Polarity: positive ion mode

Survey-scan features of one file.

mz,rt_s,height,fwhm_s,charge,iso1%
465.426,812,4.1e0,4,-,-
408.380,812,3.0e0,3,-,-
312.272,812,2.5e1,8,-,-
443.345,812,1.4e1,7,-,-
109.523,812,5.1e0,4,-,-
155.981,812,3.0e0,4,-,-
100.015,813,1.6e1,8,-,-
140.466,813,6.1e0,3,-,-
103.958,813,4.1e0,4,-,-
388.883,813,2.0e0,5,-,-
163.992,813,4.1e0,2,-,-
271.602,813,3.0e0,5,-,-
112.085,813,3.0e0,3,-,-
165.991,814,2.4e1,9,-,-
102.508,814,4.1e0,6,-,-
505.265,814,2.1e1,3,-,-
685.469,814,2.0e0,4,-,-
539.195,815,2.6e1,5,-,-
111.894,815,4.1e0,4,-,-
878.659,815,2.0e0,5,-,-
114.013,815,7.1e0,3,-,-
263.240,815,6.1e0,3,-,-
117.964,816,1.0e1,6,-,-
102.519,816,3.0e0,4,-,-
100.956,816,8.0e0,4,-,-
130.964,817,7.1e0,7,-,-
102.086,817,4.5e0,4,-,-
223.997,817,2.3e1,5,-,-
188.966,817,4.1e0,3,-,-
101.510,818,1.5e1,10,-,-
113.519,818,7.1e0,8,-,-
100.012,818,2.1e1,4,-,-
126.969,819,4.1e0,3,-,-
337.282,820,1.6e1,7,-,-
256.915,820,1.3e1,6,-,-
102.128,820,1.0e1,5,-,-
540.197,821,1.0e1,6,-,-
108.962,821,4.1e0,4,-,-
588.552,821,3.0e0,3,-,-
145.957,821,2.6e1,7,-,-
541.197,821,1.5e1,11,-,-
465.272,822,3.5e1,11,-,-
101.010,822,1.2e1,9,-,-
154.962,822,9.1e0,4,-,-
512.414,823,5.1e0,3,-,-
101.072,823,1.5e1,6,-,-
291.116,823,5.1e0,3,-,-
101.075,824,2.2e1,22,-,-
715.222,824,4.1e0,5,-,-
217.888,824,3.0e0,4,-,-
337.276,824,1.1e1,6,-,-
539.194,825,2.3e1,8,-,-
774.620,825,4.1e0,4,-,-
182.973,825,3.5e1,4,-,-
142.993,825,1.4e1,3,-,-
464.436,826,3.0e0,5,-,-
158.968,827,2.8e1,8,-,-
312.269,827,2.4e1,6,-,-
156.993,827,1.2e1,3,-,-
102.505,827,4.1e0,7,-,-
103.954,827,3.0e0,4,-,-
157.087,827,3.0e0,6,-,-
114.018,827,1.1e1,8,-,-
124.962,827,6.1e0,3,-,-
241.888,828,2.3e1,10,-,-
746.568,828,9.1e0,4,-,-
130.970,828,6.1e0,3,-,-
100.015,829,1.7e1,7,-,-
117.963,829,1.1e1,8,-,-
804.608,829,5.1e0,4,-,-
466.272,830,9.1e0,5,-,-
146.985,830,4.1e0,4,-,-
746.587,830,1.3e1,3,-,-
165.990,831,2.2e1,10,-,-
102.130,831,7.1e0,3,-,-
110.523,831,4.9e0,4,-,-
350.324,831,4.1e0,2,-,-
818.611,831,3.0e0,6,-,-
154.970,831,9.1e0,4,-,-
672.694,831,2.0e0,4,-,-
399.314,832,5.1e0,4,-,-
113.970,832,1.6e1,5,-,-
746.558,832,1.2e1,2,-,-
186.985,833,3.0e1,5,-,-
355.283,833,4.1e0,3,-,-
386.350,833,2.0e0,3,-,-
158.961,834,2.0e1,2,-,-
102.135,834,7.1e0,7,-,-
160.985,834,6.1e0,7,-,-
111.897,834,3.3e0,5,-,-
115.969,835,2.9e1,24,-,-
215.893,835,7.1e0,6,-,-
124.085,835,2.0e0,4,-,-
147.004,835,4.1e0,3,-,-
476.451,835,3.0e0,5,-,-
111.459,835,2.0e0,5,-,-
185.988,836,7.1e0,4,-,-
108.963,836,4.1e0,9,-,-
102.035,836,4.1e0,4,-,-
928.273,836,3.0e0,4,-,-
